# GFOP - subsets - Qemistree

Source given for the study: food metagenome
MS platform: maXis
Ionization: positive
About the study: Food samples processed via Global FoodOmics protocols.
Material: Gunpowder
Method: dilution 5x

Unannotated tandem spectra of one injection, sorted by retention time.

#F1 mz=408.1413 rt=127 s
mz,intensity
241.076,999
232.071,930
217.070,701
320.107,359
235.081,279
204.061,183
175.049,156
195.085,155
166.043,140
287.065,116
223.067,102
153.040,75
273.050,70
269.057,69

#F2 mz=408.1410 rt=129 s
mz,intensity
241.076,999
232.072,799
217.069,695
320.106,305
235.079,222
204.061,204
287.065,152
166.045,132
195.087,128
175.048,126
210.077,97
153.041,95
194.079,94
223.067,91

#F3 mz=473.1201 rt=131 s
mz,intensity
315.060,999
297.051,522
84.959,285
195.086,190
316.063,145
102.970,141
279.038,141
298.051,71
287.068,54
317.059,52
301.072,43
295.032,37
241.073,31
232.075,31

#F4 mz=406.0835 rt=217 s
mz,intensity
303.050,999
395.028,359
237.026,321
377.023,210
304.053,136
396.031,118
219.016,93
359.010,85
201.005,71
153.022,64
97.029,63
203.023,59
378.021,58
179.022,57

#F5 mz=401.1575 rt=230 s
mz,intensity
401.157,999
287.055,514
204.074,316
288.056,229
361.024,134
379.035,110
237.025,58
219.019,56
189.049,42
220.014,39
380.039,39
289.059,38
192.044,34
161.011,33

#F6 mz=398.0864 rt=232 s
mz,intensity
287.055,999
237.026,243
379.035,234
288.060,213
219.019,116
110.974,91
343.014,84
203.020,79
361.017,75
161.060,75
273.027,68
227.022,63
362.032,63
158.995,56

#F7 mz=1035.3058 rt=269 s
mz,intensity
147.043,999
309.097,944
287.054,507
291.086,191
310.099,149
145.048,117
441.139,107
148.047,92
288.058,91
165.055,88
279.088,76
127.038,51
129.052,49
133.049,43

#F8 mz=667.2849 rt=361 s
mz,intensity
622.027,999
659.141,134
623.034,116
539.998,65
667.291,52
137.132,51

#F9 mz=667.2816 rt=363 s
mz,intensity
622.031,999
659.136,260
623.036,162
319.029,77
419.329,77
395.054,73
321.047,68
411.074,66
279.039,60
335.024,57
215.136,54

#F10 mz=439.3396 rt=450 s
mz,intensity
439.339,999
339.293,102

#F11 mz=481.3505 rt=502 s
mz,intensity
481.350,999
479.348,22

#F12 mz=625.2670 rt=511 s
mz,intensity
622.029,999
623.031,231
540.006,109
477.989,50
558.016,41
625.267,31
475.995,25
455.987,23
393.969,21
413.978,19
538.256,16
541.008,15
415.971,12
351.958,11

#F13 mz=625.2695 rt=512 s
mz,intensity
622.029,999
623.032,246
540.005,133
558.018,51
477.990,48
475.994,33
393.971,29
413.974,22
455.989,22
541.011,22
415.973,17
331.952,14
351.960,11
625.265,11

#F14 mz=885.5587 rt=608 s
mz,intensity
607.257,999
608.259,388
547.232,207
606.250,117
885.559,93
609.259,87
857.557,57
548.239,45
579.262,29
858.563,22
283.998,18
882.503,17
717.440,16
719.465,16

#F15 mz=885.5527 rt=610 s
mz,intensity
607.256,999
608.258,379
547.236,146
606.249,122
885.557,101
609.260,79
548.237,44
579.260,37
857.566,36
858.566,27
610.262,22
580.264,18
195.090,16
717.452,15

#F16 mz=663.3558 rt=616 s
mz,intensity
663.357,999
603.336,201
604.340,97
284.822,45

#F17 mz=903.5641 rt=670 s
mz,intensity
903.563,999
625.266,717
565.246,243
626.268,240
538.258,221
885.556,218
901.596,204
607.257,153
566.245,138
886.558,126
624.258,119
537.258,83
581.275,76
539.262,74

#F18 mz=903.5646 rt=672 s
mz,intensity
903.564,999
625.265,818
626.269,330
565.245,262
538.257,232
885.557,169
566.249,134
607.252,123
624.256,123
886.565,110
537.250,92
581.273,75
608.255,73
539.257,69

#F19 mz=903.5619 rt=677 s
mz,intensity
903.564,999
625.266,757
626.270,363
565.246,300
538.256,249
885.554,193
537.254,163
886.554,146
607.253,140
624.257,125
566.252,119
539.258,89
503.246,82
581.277,74

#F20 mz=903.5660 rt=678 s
mz,intensity
903.565,999
625.268,815
626.271,368
565.246,293
538.257,265
885.557,201
886.562,141
607.253,126
537.250,118
581.273,104
566.245,98
503.243,84
539.263,79
627.270,75

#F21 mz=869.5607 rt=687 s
mz,intensity
869.557,999
591.262,425
592.266,160
593.282,38
594.278,18

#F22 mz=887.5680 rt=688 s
mz,intensity
591.261,999
609.270,485
592.263,365
887.569,346
610.273,207
608.265,174
869.560,130
549.249,86
559.235,85
531.237,82
593.267,80
870.560,74
611.279,47
548.244,35

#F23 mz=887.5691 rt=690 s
mz,intensity
591.261,999
609.270,534
592.264,376
887.569,355
610.273,200
608.263,170
869.560,124
549.249,92
531.240,85
870.562,81
559.235,79
593.267,73
611.277,44
532.242,36

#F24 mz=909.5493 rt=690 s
mz,intensity
909.553,999
631.252,936
632.253,349
555.229,176
537.231,150
581.217,149
613.241,139
587.259,130
582.219,89
556.243,78
633.265,53
631.176,45
538.229,44
539.241,38

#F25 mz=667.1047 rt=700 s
mz,intensity
667.106,999
423.265,51

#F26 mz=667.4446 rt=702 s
mz,intensity
667.441,999
481.799,67
651.773,63

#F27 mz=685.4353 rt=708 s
mz,intensity
685.436,999
683.441,14

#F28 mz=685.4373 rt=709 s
mz,intensity
685.437,999
683.439,9

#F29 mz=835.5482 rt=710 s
mz,intensity
557.253,999
558.257,439
835.548,252
559.260,101
483.217,54
556.248,44
514.270,16

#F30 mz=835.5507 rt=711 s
mz,intensity
557.251,999
558.257,429
835.551,283
559.260,55
556.242,35
483.217,26
557.126,11
484.226,10
